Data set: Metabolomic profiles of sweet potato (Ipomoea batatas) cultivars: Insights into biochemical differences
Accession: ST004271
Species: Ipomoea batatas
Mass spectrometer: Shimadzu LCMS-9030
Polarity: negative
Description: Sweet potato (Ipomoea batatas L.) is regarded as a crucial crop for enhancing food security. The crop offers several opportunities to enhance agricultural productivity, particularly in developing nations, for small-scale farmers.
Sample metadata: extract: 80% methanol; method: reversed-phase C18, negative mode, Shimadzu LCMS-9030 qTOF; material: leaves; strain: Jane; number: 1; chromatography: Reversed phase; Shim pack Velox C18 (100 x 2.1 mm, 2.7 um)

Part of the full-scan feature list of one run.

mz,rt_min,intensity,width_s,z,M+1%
654.3064,8.12,3.6e3,5,-,-
421.9403,8.12,1.3e3,2,-,-
447.9791,8.12,1.2e3,1,-,-
421.4440,8.12,1.1e3,4,-,-
479.1957,8.12,1.7e3,16,-,-
422.3383,8.12,1.6e3,2,-,-
422.7315,8.12,1.4e3,3,-,-
447.8062,8.12,1.1e3,2,-,-
625.1998,8.12,1.0e3,6,-,-
447.7933,8.12,2.2e3,1,-,-
447.7160,8.12,1.5e3,1,-,-
448.1834,8.12,1.2e3,4,-,-
448.3797,8.13,3.3e3,4,-,-
422.7970,8.13,1.6e3,2,-,-
421.9281,8.13,1.1e3,2,-,-
550.1682,8.13,1.1e3,1,-,-
447.1848,8.13,1.0e3,2,-,-
421.6825,8.13,1.5e3,1,3,63
421.4575,8.14,2.0e3,2,-,-
491.2303,8.14,1.3e3,9,-,-
447.6037,8.14,1.2e3,1,-,-
421.5052,8.14,1.0e3,2,-,-
422.0607,8.14,9.9e2,3,-,-
593.2684,8.15,3.7e3,7,-,-
448.3849,8.15,3.1e3,2,-,-
421.5731,8.15,1.4e3,1,-,-
516.1245,8.15,9.7e2,19,-,-
422.3570,8.15,2.5e3,4,-,-
660.2594,8.16,2.0e3,11,-,-
421.7581,8.16,1.2e3,1,-,-
448.6488,8.16,9.9e2,2,-,-
627.2396,8.16,1.4e3,7,-,-
421.5860,8.16,9.8e2,2,-,-
613.2444,8.16,3.1e3,6,1,40
447.7636,8.16,1.5e3,3,3,62
447.6905,8.16,1.4e3,3,-,-
541.1957,8.16,1.2e3,10,-,-
594.2720,8.16,9.8e2,6,-,-
447.5853,8.16,9.7e2,1,-,-
448.3627,8.17,2.8e3,2,-,-
